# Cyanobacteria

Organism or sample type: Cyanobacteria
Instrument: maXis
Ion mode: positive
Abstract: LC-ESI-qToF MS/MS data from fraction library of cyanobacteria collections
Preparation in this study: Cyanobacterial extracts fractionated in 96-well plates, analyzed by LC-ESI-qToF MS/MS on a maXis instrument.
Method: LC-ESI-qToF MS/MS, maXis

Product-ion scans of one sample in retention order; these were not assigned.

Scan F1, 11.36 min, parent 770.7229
<peaks>
1) (158.8750 | 57)
2) (164.9335 | 32)
3) (226.8236 | 100)
4) (294.7744 | 36)
5) (362.7157 | 45)
6) (430.6697 | 75)
7) (469.6654 | 32)
8) (566.5679 | 48)
9) (767.0996 | 29)
10) (768.9930 | 33)
</peaks>

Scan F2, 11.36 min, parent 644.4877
<peaks>
1) (226.8165 | 100)
2) (243.8897 | 41)
3) (284.1326 | 57)
4) (330.9526 | 40)
5) (441.0884 | 43)
6) (460.0031 | 38)
7) (469.0492 | 46)
8) (510.8419 | 36)
9) (641.1046 | 42)
10) (642.0574 | 65)
</peaks>

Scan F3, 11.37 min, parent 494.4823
<peaks>
1) (148.9403 | 34)
2) (158.8732 | 23)
3) (226.8232 | 58)
4) (242.1419 | 27)
5) (289.0176 | 26)
6) (452.2272 | 35)
7) (455.0587 | 100)
8) (456.0618 | 29)
9) (491.0200 | 33)
10) (491.5340 | 24)
</peaks>

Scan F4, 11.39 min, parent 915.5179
<peaks>
1) (158.8735 | 11)
2) (226.8217 | 12)
3) (430.6695 | 10)
4) (438.2442 | 7)
5) (465.1025 | 15)
6) (466.1131 | 9)
7) (469.0629 | 100)
8) (470.0672 | 28)
9) (471.0599 | 11)
10) (642.8794 | 10)
</peaks>

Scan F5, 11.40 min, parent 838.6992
<peaks>
1) (158.8744 | 24)
2) (226.8223 | 100)
3) (362.7218 | 21)
4) (362.9867 | 13)
5) (430.6675 | 29)
6) (566.5670 | 35)
7) (567.5822 | 17)
8) (634.5233 | 15)
9) (702.4639 | 15)
10) (773.0470 | 15)
</peaks>

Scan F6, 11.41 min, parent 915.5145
<peaks>
1) (226.8235 | 16)
2) (328.9790 | 8)
3) (430.6594 | 7)
4) (465.1067 | 10)
5) (469.0636 | 100)
6) (470.0669 | 27)
7) (471.0646 | 7)
8) (494.2831 | 10)
9) (641.8610 | 6)
10) (642.8693 | 6)
</peaks>

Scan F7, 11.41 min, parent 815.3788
<peaks>
1) (150.0427 | 85)
2) (151.0478 | 66)
3) (226.8215 | 76)
4) (276.0005 | 71)
5) (368.1463 | 71)
6) (482.0935 | 92)
7) (498.6093 | 100)
8) (500.0691 | 80)
9) (813.0065 | 84)
10) (813.0861 | 66)
</peaks>

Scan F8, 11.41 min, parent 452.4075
<peaks>
1) (202.1056 | 60)
2) (223.9785 | 56)
3) (226.1260 | 81)
4) (226.8456 | 76)
5) (242.1627 | 75)
6) (254.1399 | 87)
7) (285.8758 | 61)
8) (384.9414 | 69)
9) (436.2424 | 100)
10) (438.2608 | 66)
</peaks>

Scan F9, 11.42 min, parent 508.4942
<peaks>
1) (268.1488 | 5)
2) (436.9852 | 12)
3) (441.0465 | 13)
4) (442.0510 | 6)
5) (469.0626 | 100)
6) (470.0654 | 30)
7) (471.0609 | 6)
8) (505.0112 | 5)
9) (506.0740 | 6)
10) (506.2725 | 7)
</peaks>

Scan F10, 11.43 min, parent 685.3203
<peaks>
1) (183.0020 | 7)
2) (196.9133 | 7)
3) (216.7997 | 6)
4) (226.8213 | 11)
5) (236.0141 | 7)
6) (270.8264 | 7)
7) (270.9279 | 6)
8) (345.0459 | 8)
9) (418.6951 | 6)
10) (683.0449 | 100)
</peaks>

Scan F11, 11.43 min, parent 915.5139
<peaks>
1) (171.9136 | 7)
2) (226.8204 | 12)
3) (302.8112 | 7)
4) (362.7195 | 6)
5) (431.6850 | 6)
6) (469.0628 | 100)
7) (470.0647 | 31)
8) (471.0663 | 15)
9) (494.2907 | 9)
10) (495.2963 | 12)
</peaks>

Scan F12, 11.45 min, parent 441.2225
<peaks>
1) (370.9481 | 6)
2) (437.9897 | 6)
3) (438.2531 | 100)
4) (439.2567 | 60)
</peaks>

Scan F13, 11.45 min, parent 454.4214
<peaks>
1) (164.9252 | 46)
2) (167.9637 | 43)
3) (184.7816 | 42)
4) (226.1314 | 63)
5) (254.1389 | 59)
6) (412.0720 | 48)
7) (436.2308 | 83)
8) (437.2410 | 58)
9) (452.2259 | 100)
10) (452.5488 | 40)
</peaks>

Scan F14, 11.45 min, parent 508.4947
<peaks>
1) (226.8266 | 6)
2) (243.7999 | 7)
3) (256.1201 | 6)
4) (256.1451 | 8)
5) (272.0052 | 6)
6) (378.2524 | 6)
7) (441.0476 | 13)
8) (469.0602 | 100)
9) (470.0628 | 24)
10) (506.2815 | 14)
</peaks>

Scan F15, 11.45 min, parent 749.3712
<peaks>
1) (194.9873 | 100)
2) (195.9944 | 21)
3) (298.9911 | 47)
4) (339.0024 | 39)
5) (367.0204 | 35)
6) (368.0210 | 25)
7) (369.0261 | 32)
8) (385.0156 | 18)
9) (683.0481 | 22)
10) (746.4042 | 19)
</peaks>

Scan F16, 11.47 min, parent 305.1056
<peaks>
1) (107.9032 | 16)
2) (129.9089 | 16)
3) (191.9858 | 23)
4) (207.0003 | 16)
5) (238.9432 | 14)
6) (273.0389 | 20)
7) (301.9599 | 23)
8) (302.9312 | 46)
9) (302.9662 | 100)
10) (303.0171 | 16)
</peaks>

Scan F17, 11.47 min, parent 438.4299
<peaks>
1) (145.0207 | 97)
2) (148.9322 | 79)
3) (186.7929 | 84)
4) (216.8031 | 97)
5) (243.8075 | 75)
6) (265.7940 | 84)
7) (356.7579 | 80)
8) (370.9672 | 87)
9) (422.3065 | 92)
10) (435.9580 | 100)
</peaks>

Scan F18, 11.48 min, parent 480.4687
<peaks>
1) (127.0858 | 20)
2) (148.9428 | 26)
3) (158.8934 | 24)
4) (228.1053 | 17)
5) (239.9774 | 20)
6) (265.8019 | 18)
7) (344.8103 | 17)
8) (441.0441 | 100)
9) (442.0484 | 97)
10) (477.2066 | 20)
</peaks>

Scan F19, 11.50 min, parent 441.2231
<peaks>
1) (242.2308 | 10)
2) (280.9021 | 9)
3) (339.3606 | 10)
4) (371.1164 | 11)
5) (437.2811 | 10)
6) (438.1114 | 13)
7) (438.3783 | 100)
8) (439.1177 | 11)
9) (439.1580 | 10)
10) (439.3806 | 67)
</peaks>

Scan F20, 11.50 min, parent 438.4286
<peaks>
1) (166.9304 | 66)
2) (213.1852 | 63)
3) (226.8825 | 70)
4) (239.0798 | 67)
5) (300.8642 | 72)
6) (307.0799 | 64)
7) (371.0564 | 100)
8) (385.1122 | 78)
9) (391.0852 | 82)
10) (436.2915 | 66)
</peaks>

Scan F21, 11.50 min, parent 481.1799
<peaks>
1) (133.0742 | 26)
2) (197.9221 | 28)
3) (218.0462 | 24)
4) (254.0797 | 23)
5) (256.1865 | 25)
6) (380.3134 | 27)
7) (441.1739 | 88)
8) (442.1835 | 100)
9) (444.1819 | 26)
10) (463.3778 | 32)
</peaks>

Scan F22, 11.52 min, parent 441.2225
<peaks>
1) (214.2429 | 7)
2) (265.9584 | 7)
3) (304.9619 | 7)
4) (336.2741 | 8)
5) (383.3223 | 8)
6) (438.2322 | 17)
7) (438.5034 | 100)
8) (439.1369 | 8)
9) (439.2363 | 9)
10) (439.5043 | 50)
</peaks>

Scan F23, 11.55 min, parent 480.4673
<peaks>
1) (195.1319 | 26)
2) (226.9492 | 28)
3) (240.2584 | 25)
4) (256.2992 | 27)
5) (414.1137 | 31)
6) (440.2037 | 32)
7) (441.2918 | 100)
8) (442.2933 | 62)
9) (460.2825 | 27)
10) (478.2383 | 31)
</peaks>

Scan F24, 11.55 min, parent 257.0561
<peaks>
1) (178.1176 | 73)
2) (239.1494 | 85)
3) (254.8805 | 100)
4) (255.1124 | 100)
5) (255.1951 | 98)
</peaks>

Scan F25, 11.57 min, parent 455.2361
<peaks>
1) (216.9276 | 37)
2) (254.2829 | 47)
3) (323.1182 | 31)
4) (386.9662 | 25)
5) (399.4497 | 25)
6) (413.2686 | 71)
7) (452.5204 | 100)
8) (453.1762 | 29)
9) (453.2422 | 37)
10) (453.5217 | 85)
</peaks>

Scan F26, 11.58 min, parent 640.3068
<peaks>
1) (122.0923 | 50)
2) (233.0367 | 43)
3) (283.2596 | 100)
4) (300.9952 | 49)
5) (393.2200 | 49)
6) (503.9156 | 48)
7) (507.8001 | 43)
8) (508.0467 | 48)
9) (553.3002 | 80)
10) (638.4041 | 69)
</peaks>

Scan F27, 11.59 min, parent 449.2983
<peaks>
1) (149.0228 | 43)
2) (150.0329 | 52)
3) (165.1353 | 44)
4) (225.0995 | 45)
5) (226.9509 | 82)
6) (242.9240 | 76)
7) (298.0863 | 51)
8) (383.1568 | 46)
9) (447.2292 | 47)
10) (447.2794 | 100)
</peaks>

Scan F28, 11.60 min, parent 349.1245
<peaks>
1) (129.9888 | 38)
2) (213.0117 | 31)
3) (281.2604 | 38)
4) (304.2049 | 32)
5) (324.9460 | 35)
6) (347.1234 | 68)
7) (347.1658 | 100)
8) (347.2601 | 73)
</peaks>

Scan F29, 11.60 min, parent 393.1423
<peaks>
1) (158.9692 | 76)
2) (167.0302 | 37)
3) (190.9046 | 33)
4) (226.9482 | 84)
5) (257.1055 | 41)
6) (258.0764 | 42)
7) (261.1445 | 42)
8) (281.0302 | 35)
9) (391.1836 | 100)
10) (391.2537 | 41)
</peaks>

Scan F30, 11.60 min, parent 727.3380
<peaks>
1) (224.9443 | 41)
2) (226.9534 | 95)
3) (306.2176 | 48)
4) (311.1853 | 41)
5) (345.2390 | 39)
6) (386.2381 | 59)
7) (685.4392 | 90)
8) (686.4467 | 100)
9) (698.4944 | 44)
10) (725.4804 | 51)
</peaks>

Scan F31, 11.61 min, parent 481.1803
<peaks>
1) (226.9542 | 12)
2) (267.0001 | 15)
3) (295.1871 | 15)
4) (301.1896 | 13)
5) (313.1611 | 14)
6) (441.2071 | 15)
7) (441.3001 | 100)
8) (442.2992 | 30)
9) (462.4118 | 15)
10) (479.3438 | 15)
</peaks>

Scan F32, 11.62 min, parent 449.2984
<peaks>
1) (149.0223 | 34)
2) (158.9671 | 32)
3) (226.9500 | 55)
4) (228.2711 | 21)
5) (243.9410 | 100)
6) (244.9522 | 21)
7) (316.9847 | 22)
8) (446.2923 | 33)
9) (446.4576 | 25)
10) (447.2644 | 40)
</peaks>

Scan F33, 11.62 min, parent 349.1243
<peaks>
1) (307.1013 | 30)
2) (318.1761 | 34)
3) (347.1630 | 100)
4) (347.2564 | 60)
</peaks>

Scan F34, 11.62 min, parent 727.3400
<peaks>
1) (184.8845 | 28)
2) (195.0975 | 35)
3) (273.1493 | 26)
4) (315.1907 | 26)
5) (385.2237 | 36)
6) (386.2446 | 27)
7) (685.4355 | 100)
8) (686.4426 | 47)
9) (698.4767 | 37)
10) (725.3741 | 30)
</peaks>

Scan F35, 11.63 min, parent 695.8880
<peaks>
1) (129.9812 | 47)
2) (226.9517 | 100)
3) (273.2088 | 32)
4) (311.2918 | 53)
5) (312.2976 | 45)
6) (352.2939 | 31)
7) (431.9135 | 53)
8) (583.4097 | 31)
9) (654.6589 | 29)
10) (693.3973 | 37)
</peaks>

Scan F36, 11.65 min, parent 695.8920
<peaks>
1) (150.1291 | 56)
2) (189.0436 | 61)
3) (226.9601 | 58)
4) (235.1239 | 61)
5) (354.9003 | 88)
6) (490.8932 | 56)
7) (516.5966 | 56)
8) (556.8668 | 100)
9) (668.4380 | 60)
10) (693.4871 | 91)
</peaks>

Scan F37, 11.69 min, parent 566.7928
<peaks>
1) (158.9176 | 29)
2) (226.8857 | 100)
3) (294.8562 | 26)
4) (362.8226 | 74)
5) (364.8294 | 9)
6) (430.7915 | 65)
7) (431.7897 | 9)
8) (432.7968 | 9)
9) (563.2308 | 12)
10) (564.4451 | 10)
</peaks>

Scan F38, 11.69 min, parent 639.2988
<peaks>
1) (126.9992 | 29)
2) (158.9160 | 60)
3) (226.8869 | 51)
4) (245.0039 | 29)
5) (283.1764 | 100)
6) (308.2490 | 40)
7) (371.0552 | 63)
8) (374.2698 | 31)
9) (417.8084 | 29)
10) (569.1589 | 50)
</peaks>

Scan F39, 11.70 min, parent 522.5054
<peaks>
1) (173.0283 | 49)
2) (205.0610 | 45)
3) (226.8815 | 47)
4) (312.2344 | 65)
5) (441.1880 | 47)
6) (453.1822 | 47)
7) (455.1862 | 72)
8) (487.1613 | 54)
9) (519.4267 | 51)
10) (520.4304 | 100)
</peaks>

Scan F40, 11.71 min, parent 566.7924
<peaks>
1) (158.9177 | 24)
2) (226.8859 | 100)
3) (228.8844 | 12)
4) (294.8531 | 48)
5) (362.8203 | 84)
6) (363.8225 | 9)
7) (430.7864 | 69)
8) (547.1639 | 10)
9) (563.1995 | 15)
10) (565.1982 | 18)
</peaks>

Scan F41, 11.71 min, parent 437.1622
<peaks>
1) (113.0633 | 80)
2) (175.0851 | 68)
3) (266.2035 | 70)
4) (269.1394 | 99)
5) (290.0467 | 79)
6) (301.1215 | 89)
7) (356.0626 | 100)
8) (371.0521 | 70)
9) (374.1791 | 85)
10) (375.1727 | 77)
</peaks>

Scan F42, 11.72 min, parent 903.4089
<peaks>
1) (158.9166 | 15)
2) (160.9740 | 13)
3) (226.8840 | 100)
4) (362.8224 | 19)
5) (441.1687 | 24)
6) (454.0652 | 13)
7) (566.7314 | 13)
8) (634.6849 | 29)
9) (702.6533 | 14)
10) (825.4088 | 12)
</peaks>

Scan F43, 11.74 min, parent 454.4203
<peaks>
1) (158.9586 | 10)
2) (198.2238 | 9)
3) (226.2514 | 16)
4) (254.2965 | 20)
5) (371.1597 | 11)
6) (409.1527 | 9)
7) (412.3061 | 9)
8) (414.2665 | 9)
9) (425.8822 | 9)
10) (452.5154 | 100)
</peaks>

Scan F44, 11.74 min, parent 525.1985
<peaks>
1) (122.0959 | 31)
2) (267.2639 | 30)
3) (320.8583 | 42)
4) (455.3075 | 41)
5) (456.3214 | 34)
6) (483.3311 | 42)
7) (484.3394 | 58)
8) (522.5954 | 86)
9) (523.2742 | 32)
10) (523.5952 | 100)
</peaks>

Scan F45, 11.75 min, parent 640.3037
<peaks>
1) (226.9518 | 71)
2) (230.1434 | 83)
3) (255.2321 | 67)
4) (265.9534 | 100)
5) (283.2631 | 67)
6) (336.9305 | 73)
7) (479.3010 | 67)
8) (606.3773 | 72)
9) (637.3618 | 68)
10) (638.3090 | 77)
</peaks>

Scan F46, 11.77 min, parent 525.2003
<peaks>
1) (257.1269 | 25)
2) (316.3865 | 28)
3) (321.9710 | 23)
4) (340.3585 | 22)
5) (459.2024 | 25)
6) (483.3502 | 59)
7) (484.3375 | 31)
8) (522.3086 | 23)
9) (522.5958 | 100)
10) (523.5950 | 47)
</peaks>

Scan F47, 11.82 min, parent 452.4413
<peaks>
1) (158.9697 | 66)
2) (226.2525 | 100)
3) (229.2673 | 66)
4) (230.2566 | 69)
5) (294.9604 | 86)
6) (372.1624 | 83)
7) (411.0372 | 69)
8) (436.4966 | 79)
9) (449.3929 | 66)
10) (450.1019 | 66)
</peaks>

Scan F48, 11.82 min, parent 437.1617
<peaks>
1) (147.1219 | 53)
2) (167.9901 | 63)
3) (170.1946 | 54)
4) (184.8932 | 68)
5) (188.9897 | 71)
6) (226.9485 | 56)
7) (231.1058 | 71)
8) (304.0614 | 59)
9) (434.2889 | 100)
10) (434.4301 | 63)
</peaks>

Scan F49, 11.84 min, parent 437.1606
<peaks>
1) (137.1019 | 36)
2) (144.1040 | 37)
3) (191.1048 | 37)
4) (252.8746 | 100)
5) (301.1888 | 37)
6) (324.8985 | 38)
7) (369.0103 | 57)
8) (388.2396 | 41)
9) (421.2090 | 38)
10) (435.1539 | 38)
</peaks>

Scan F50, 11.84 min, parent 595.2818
<peaks>
1) (133.0848 | 58)
2) (188.0692 | 54)
3) (226.9484 | 83)
4) (362.9274 | 64)
5) (406.7365 | 54)
6) (441.3061 | 59)
7) (525.2925 | 100)
8) (526.2795 | 74)
9) (592.3710 | 61)
10) (593.3314 | 71)
</peaks>

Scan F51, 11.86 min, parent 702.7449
<peaks>
1) (158.9646 | 25)
2) (226.9516 | 81)
3) (362.9276 | 37)
4) (401.9416 | 14)
5) (430.9150 | 100)
6) (431.9117 | 18)
7) (498.9016 | 47)
8) (566.8905 | 38)
9) (699.4827 | 11)
10) (699.4987 | 10)
</peaks>

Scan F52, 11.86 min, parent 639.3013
<peaks>
1) (127.1524 | 81)
2) (129.9884 | 79)
3) (134.0970 | 72)
4) (158.9662 | 71)
5) (226.9475 | 83)
6) (283.2599 | 89)
7) (284.2657 | 72)
8) (311.2970 | 100)
9) (369.0990 | 85)
10) (569.3143 | 92)
</peaks>

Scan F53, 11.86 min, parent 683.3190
<peaks>
1) (150.1327 | 79)
2) (175.9538 | 75)
3) (189.0943 | 79)
4) (217.1083 | 84)
5) (248.1680 | 75)
6) (271.9942 | 75)
7) (272.8415 | 75)
8) (273.1511 | 79)
9) (681.4433 | 79)
10) (681.4799 | 100)
</peaks>

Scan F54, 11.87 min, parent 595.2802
<peaks>
1) (115.0731 | 78)
2) (155.0806 | 70)
3) (158.9642 | 100)
4) (184.8987 | 90)
5) (346.9451 | 70)
6) (413.2480 | 74)
7) (457.2699 | 71)
8) (510.5672 | 83)
9) (527.2852 | 73)
10) (592.6536 | 74)
</peaks>

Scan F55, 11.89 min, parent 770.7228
<peaks>
1) (158.9620 | 39)
2) (226.9489 | 100)
3) (227.9483 | 20)
4) (362.9304 | 16)
5) (430.9119 | 35)
6) (498.9012 | 35)
7) (566.8890 | 27)
8) (634.8766 | 21)
9) (702.8552 | 16)
10) (768.6870 | 14)
</peaks>

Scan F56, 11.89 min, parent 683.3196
<peaks>
1) (226.9509 | 100)
2) (230.1359 | 70)
3) (243.1092 | 73)
4) (346.2551 | 76)
5) (437.1731 | 70)
6) (453.3837 | 96)
7) (481.3626 | 79)
8) (625.7178 | 75)
9) (680.5889 | 79)
10) (681.4402 | 72)
</peaks>

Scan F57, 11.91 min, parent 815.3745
<peaks>
1) (226.9497 | 100)
2) (309.1682 | 55)
3) (436.2986 | 55)
4) (596.4421 | 59)
5) (720.0075 | 58)
6) (775.5682 | 55)
7) (812.5576 | 60)
8) (812.6854 | 86)
9) (813.5765 | 70)
10) (813.6650 | 81)
</peaks>

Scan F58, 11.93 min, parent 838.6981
<peaks>
1) (158.9637 | 22)
2) (226.9511 | 100)
3) (362.9229 | 23)
4) (430.9138 | 31)
5) (498.9052 | 19)
6) (566.8863 | 46)
7) (634.8825 | 17)
8) (702.8671 | 41)
9) (770.8572 | 22)
10) (771.4858 | 22)
</peaks>

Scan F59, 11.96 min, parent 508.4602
<peaks>
1) (243.1058 | 33)
2) (256.2643 | 100)
3) (256.3005 | 37)
4) (257.2649 | 47)
5) (284.2960 | 91)
6) (371.1733 | 45)
7) (437.2332 | 50)
8) (439.1468 | 42)
9) (441.3015 | 37)
10) (478.4415 | 31)
</peaks>

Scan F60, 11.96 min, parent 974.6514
<peaks>
1) (158.9649 | 16)
2) (226.9503 | 100)
3) (362.9254 | 43)
4) (430.9099 | 14)
5) (566.8887 | 16)
6) (634.8729 | 17)
7) (702.8657 | 13)
8) (703.8613 | 12)
9) (770.8470 | 18)
10) (838.8372 | 19)
</peaks>

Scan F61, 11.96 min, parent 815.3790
<peaks>
1) (150.1268 | 92)
2) (158.9608 | 100)
3) (193.0900 | 74)
4) (226.9491 | 86)
5) (259.1406 | 71)
6) (362.9292 | 85)
7) (410.3391 | 71)
8) (481.3445 | 77)
9) (535.2622 | 71)
10) (811.6909 | 84)
</peaks>

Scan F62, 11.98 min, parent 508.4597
<peaks>
1) (256.2658 | 100)
2) (270.3085 | 29)
3) (284.2934 | 28)
4) (381.1814 | 20)
5) (437.2361 | 30)
6) (441.2925 | 29)
7) (464.5101 | 25)
8) (505.5267 | 23)
9) (506.5227 | 24)
10) (506.5603 | 21)
</peaks>

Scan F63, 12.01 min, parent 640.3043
<peaks>
1) (136.1091 | 87)
2) (216.9186 | 53)
3) (354.3492 | 50)
4) (359.7516 | 52)
5) (401.9454 | 100)
6) (448.9263 | 54)
7) (483.2035 | 51)
8) (569.3066 | 54)
9) (573.3382 | 49)
10) (638.6935 | 69)
</peaks>

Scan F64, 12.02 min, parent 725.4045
<peaks>
1) (195.0998 | 64)
2) (226.9482 | 46)
3) (430.9005 | 71)
4) (568.9539 | 40)
5) (683.3608 | 40)
6) (685.4301 | 100)
7) (686.4362 | 56)
8) (698.3074 | 48)
9) (706.6292 | 39)
10) (723.5085 | 44)
</peaks>

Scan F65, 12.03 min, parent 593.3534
<peaks>
1) (158.9661 | 58)
2) (226.9503 | 35)
3) (303.2318 | 35)
4) (304.2444 | 33)
5) (362.9334 | 37)
6) (525.2755 | 100)
7) (590.3771 | 34)
8) (590.4229 | 53)
9) (590.6038 | 63)
10) (591.4042 | 67)
</peaks>

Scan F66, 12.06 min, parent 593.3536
<peaks>
1) (226.9464 | 43)
2) (254.2800 | 46)
3) (279.1742 | 50)
4) (339.1899 | 100)
5) (388.8481 | 41)
6) (455.2697 | 44)
7) (525.2791 | 93)
8) (590.4081 | 44)
9) (591.3768 | 47)
10) (593.3467 | 49)
</peaks>

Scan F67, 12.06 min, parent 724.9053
<peaks>
1) (173.1515 | 47)
2) (226.9469 | 62)
3) (275.1575 | 90)
4) (320.8684 | 72)
5) (385.1865 | 69)
6) (508.9467 | 47)
7) (577.1909 | 46)
8) (685.4138 | 63)
9) (722.4929 | 100)
10) (722.6567 | 47)
</peaks>

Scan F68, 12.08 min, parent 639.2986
<peaks>
1) (150.1275 | 75)
2) (226.9506 | 90)
3) (369.2337 | 73)
4) (437.1501 | 92)
5) (439.2160 | 80)
6) (499.8966 | 71)
7) (553.3067 | 79)
8) (569.3127 | 79)
9) (573.3629 | 82)
10) (637.3873 | 100)
</peaks>

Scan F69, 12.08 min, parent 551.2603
<peaks>
1) (144.0792 | 33)
2) (158.9588 | 31)
3) (226.2484 | 37)
4) (232.1312 | 32)
5) (254.2811 | 44)
6) (283.3173 | 46)
7) (461.7619 | 32)
8) (481.2559 | 61)
9) (508.5464 | 82)
10) (509.5474 | 100)
</peaks>

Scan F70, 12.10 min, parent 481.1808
<peaks>
1) (413.0950 | 29)
2) (413.2601 | 40)
3) (441.2990 | 100)
4) (442.2985 | 52)
5) (447.2799 | 33)
6) (447.9114 | 29)
7) (478.5093 | 31)
8) (479.2425 | 40)
9) (479.3879 | 31)
10) (479.4891 | 35)
</peaks>

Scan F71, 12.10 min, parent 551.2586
<peaks>
1) (158.9598 | 19)
2) (256.2648 | 17)
3) (461.2574 | 17)
4) (481.2623 | 52)
5) (482.2595 | 23)
6) (492.5414 | 23)
7) (508.5397 | 100)
8) (509.5511 | 38)
9) (548.3724 | 20)
10) (549.3361 | 17)
</peaks>

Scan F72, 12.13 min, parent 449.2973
<peaks>
1) (226.9494 | 100)
2) (243.2850 | 47)
3) (243.9393 | 97)
4) (244.9420 | 48)
5) (446.2492 | 52)
6) (446.2877 | 54)
7) (447.2186 | 73)
8) (447.2674 | 77)
9) (447.3230 | 48)
10) (447.3897 | 50)
</peaks>

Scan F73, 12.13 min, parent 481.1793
<peaks>
1) (170.0874 | 22)
2) (240.2684 | 21)
3) (252.9377 | 19)
4) (256.2555 | 31)
5) (271.1462 | 20)
6) (423.2675 | 21)
7) (435.3716 | 20)
8) (441.2935 | 43)
9) (442.3018 | 100)
10) (448.0759 | 21)
</peaks>

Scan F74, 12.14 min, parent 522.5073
<peaks>
1) (244.1796 | 30)
2) (301.1837 | 32)
3) (320.8673 | 47)
4) (448.4846 | 32)
5) (462.2797 | 30)
6) (485.2799 | 30)
7) (519.3411 | 43)
8) (520.2884 | 47)
9) (520.4662 | 34)
10) (520.5699 | 100)
</peaks>

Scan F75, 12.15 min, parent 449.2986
<peaks>
1) (226.9522 | 80)
2) (243.9377 | 48)
3) (312.0359 | 32)
4) (381.2882 | 45)
5) (385.4428 | 35)
6) (419.2484 | 33)
7) (446.2946 | 33)
8) (446.7959 | 34)
9) (447.2695 | 100)
10) (447.3124 | 34)
</peaks>

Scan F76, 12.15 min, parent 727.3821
<peaks>
1) (275.1593 | 76)
2) (311.2982 | 51)
3) (331.1849 | 52)
4) (345.2461 | 49)
5) (358.1685 | 55)
6) (657.3588 | 51)
7) (685.4296 | 74)
8) (686.4338 | 100)
9) (725.3598 | 52)
10) (725.4308 | 52)
</peaks>

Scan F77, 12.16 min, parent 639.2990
<peaks>
1) (129.9964 | 48)
2) (226.9529 | 81)
3) (265.9614 | 70)
4) (311.2034 | 39)
5) (354.3344 | 72)
6) (362.9214 | 44)
7) (431.9361 | 40)
8) (473.2050 | 60)
9) (569.3097 | 100)
10) (636.4360 | 64)
</peaks>

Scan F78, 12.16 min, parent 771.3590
<peaks>
1) (158.9637 | 23)
2) (226.9509 | 100)
3) (294.9328 | 15)
4) (362.9208 | 14)
5) (430.9126 | 29)
6) (498.8927 | 45)
7) (500.9057 | 20)
8) (566.8789 | 38)
9) (634.8649 | 26)
10) (769.4249 | 13)
</peaks>

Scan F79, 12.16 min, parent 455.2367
<peaks>
1) (111.1195 | 9)
2) (184.8889 | 9)
3) (226.2467 | 15)
4) (227.2429 | 10)
5) (282.3065 | 9)
6) (354.1217 | 11)
7) (438.5029 | 11)
8) (452.5142 | 100)
9) (453.2328 | 10)
10) (453.5185 | 60)
</peaks>

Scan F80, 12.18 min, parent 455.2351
<peaks>
1) (186.1814 | 8)
2) (226.2509 | 9)
3) (226.9517 | 10)
4) (367.1405 | 12)
5) (391.3004 | 10)
6) (413.2666 | 27)
7) (452.2286 | 11)
8) (452.3852 | 9)
9) (452.5169 | 100)
10) (453.5184 | 39)
</peaks>

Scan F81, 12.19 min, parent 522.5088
<peaks>
1) (184.9806 | 52)
2) (201.1027 | 39)
3) (270.3086 | 40)
4) (282.3127 | 53)
5) (312.3376 | 40)
6) (389.1347 | 44)
7) (394.1394 | 41)
8) (485.2993 | 41)
9) (519.5027 | 48)
10) (520.5801 | 100)
</peaks>

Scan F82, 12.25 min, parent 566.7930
<peaks>
1) (158.9165 | 10)
2) (226.8819 | 100)
3) (254.1958 | 9)
4) (294.8487 | 28)
5) (362.8161 | 99)
6) (363.8169 | 15)
7) (430.7841 | 62)
8) (498.7564 | 9)
9) (511.4013 | 14)
10) (565.1680 | 12)
</peaks>

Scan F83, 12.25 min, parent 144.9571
<peaks>
1) (103.9231 | 77)
2) (103.9513 | 6)
3) (104.9225 | 6)
4) (105.9198 | 30)
5) (121.9289 | 97)
6) (123.9260 | 38)
7) (131.9216 | 100)
8) (132.9182 | 5)
9) (133.9184 | 14)
10) (143.0399 | 8)
</peaks>

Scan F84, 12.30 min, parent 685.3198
<peaks>
1) (148.1129 | 9)
2) (195.1053 | 11)
3) (226.9513 | 27)
4) (284.2939 | 8)
5) (308.3332 | 9)
6) (401.9265 | 8)
7) (551.5270 | 8)
8) (604.8356 | 10)
9) (683.4319 | 100)
10) (683.6379 | 11)
</peaks>

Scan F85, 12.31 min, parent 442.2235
<peaks>
1) (155.0651 | 68)
2) (275.1096 | 70)
3) (315.1672 | 70)
4) (359.0218 | 64)
5) (371.1570 | 64)
6) (376.3076 | 65)
7) (399.2543 | 92)
8) (439.2303 | 100)
9) (439.3721 | 74)
10) (439.7851 | 73)
</peaks>

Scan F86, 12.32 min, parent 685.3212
<peaks>
1) (158.9671 | 12)
2) (226.9473 | 11)
3) (265.9595 | 10)
4) (354.3310 | 8)
5) (430.9163 | 10)
6) (447.9070 | 20)
7) (639.6131 | 9)
8) (643.5748 | 8)
9) (664.4559 | 9)
10) (683.4329 | 100)
</peaks>

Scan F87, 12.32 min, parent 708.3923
<peaks>
1) (439.2029 | 16)
2) (440.1985 | 14)
3) (495.2646 | 100)
4) (496.2676 | 25)
5) (551.3271 | 60)
6) (552.3290 | 18)
7) (607.3900 | 11)
8) (608.3867 | 17)
9) (663.4503 | 44)
10) (664.4582 | 27)
</peaks>

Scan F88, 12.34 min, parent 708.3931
<peaks>
1) (439.1999 | 25)
2) (495.2639 | 100)
3) (496.2679 | 41)
4) (497.2661 | 10)
5) (551.3264 | 53)
6) (552.3293 | 17)
7) (607.3870 | 22)
8) (663.4521 | 65)
9) (664.4543 | 36)
10) (665.4579 | 12)
</peaks>

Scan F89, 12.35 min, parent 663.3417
<peaks>
1) (383.1365 | 29)
2) (384.1386 | 17)
3) (439.2036 | 48)
4) (440.2024 | 21)
5) (495.2643 | 100)
6) (496.2658 | 27)
7) (551.3228 | 20)
8) (552.3158 | 16)
9) (607.3903 | 28)
10) (660.5977 | 20)
</peaks>

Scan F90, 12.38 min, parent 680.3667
<peaks>
1) (439.1994 | 28)
2) (440.2066 | 13)
3) (495.2643 | 81)
4) (496.2651 | 19)
5) (551.3264 | 30)
6) (552.3277 | 19)
7) (607.3842 | 15)
8) (663.4509 | 100)
9) (664.4532 | 57)
10) (665.4543 | 24)
</peaks>

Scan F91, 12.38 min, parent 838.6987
<peaks>
1) (158.9619 | 10)
2) (173.0776 | 100)
3) (174.0807 | 15)
4) (176.1437 | 15)
5) (226.9491 | 58)
6) (430.9032 | 11)
7) (566.8781 | 9)
8) (685.4262 | 11)
9) (702.8562 | 24)
10) (770.8440 | 9)
</peaks>

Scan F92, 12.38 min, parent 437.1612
<peaks>
1) (184.8806 | 64)
2) (204.0793 | 80)
3) (265.1278 | 78)
4) (300.9999 | 100)
5) (305.0837 | 75)
6) (315.1573 | 71)
7) (371.1550 | 84)
8) (412.1929 | 69)
9) (434.2642 | 64)
10) (435.2837 | 73)
</peaks>

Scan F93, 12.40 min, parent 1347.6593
<peaks>
1) (685.4305 | 100)
2) (686.4333 | 38)
3) (687.4374 | 9)
</peaks>

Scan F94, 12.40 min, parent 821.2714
<peaks>
1) (158.9592 | 6)
2) (162.1266 | 6)
3) (164.1391 | 5)
4) (685.4291 | 100)
5) (686.4323 | 44)
6) (687.4416 | 12)
7) (688.4323 | 5)
</peaks>

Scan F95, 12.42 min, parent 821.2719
<peaks>
1) (164.1423 | 8)
2) (226.9515 | 8)
3) (685.3489 | 4)
4) (685.4339 | 100)
5) (685.5461 | 5)
6) (686.4356 | 54)
7) (687.4350 | 17)
8) (753.4183 | 6)
9) (817.5110 | 5)
10) (819.5924 | 5)
</peaks>

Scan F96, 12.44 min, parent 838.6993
<peaks>
1) (173.0772 | 100)
2) (175.1220 | 18)
3) (226.9516 | 32)
4) (362.9208 | 26)
5) (566.8950 | 27)
6) (685.4364 | 17)
7) (686.4432 | 17)
8) (702.8618 | 22)
9) (703.8503 | 18)
10) (770.8573 | 17)
</peaks>

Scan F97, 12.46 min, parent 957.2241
<peaks>
1) (158.9659 | 46)
2) (226.9501 | 100)
3) (294.9388 | 35)
4) (297.1589 | 15)
5) (301.1293 | 14)
6) (362.9239 | 18)
7) (430.9188 | 14)
8) (685.4382 | 42)
9) (686.4343 | 24)
10) (687.4318 | 18)
</peaks>

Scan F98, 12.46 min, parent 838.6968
<peaks>
1) (173.0760 | 100)
2) (174.0786 | 16)
3) (176.1404 | 8)
4) (226.9484 | 33)
5) (362.9178 | 11)
6) (430.9091 | 11)
7) (498.8960 | 11)
8) (566.8806 | 22)
9) (634.8737 | 10)
10) (702.8590 | 13)
</peaks>

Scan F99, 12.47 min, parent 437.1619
<peaks>
1) (158.9855 | 57)
2) (243.9448 | 39)
3) (300.9648 | 48)
4) (301.1757 | 90)
5) (320.8580 | 42)
6) (338.8346 | 40)
7) (357.1333 | 46)
8) (434.2922 | 100)
9) (434.7628 | 52)
10) (435.2895 | 78)
</peaks>

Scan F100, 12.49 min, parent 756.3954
<peaks>
1) (226.9467 | 19)
2) (685.4286 | 98)
3) (686.4368 | 55)
4) (711.3687 | 100)
5) (712.3738 | 92)
6) (713.3784 | 30)
7) (714.3884 | 20)
8) (753.4246 | 24)
9) (754.4226 | 20)
10) (754.5058 | 15)
</peaks>
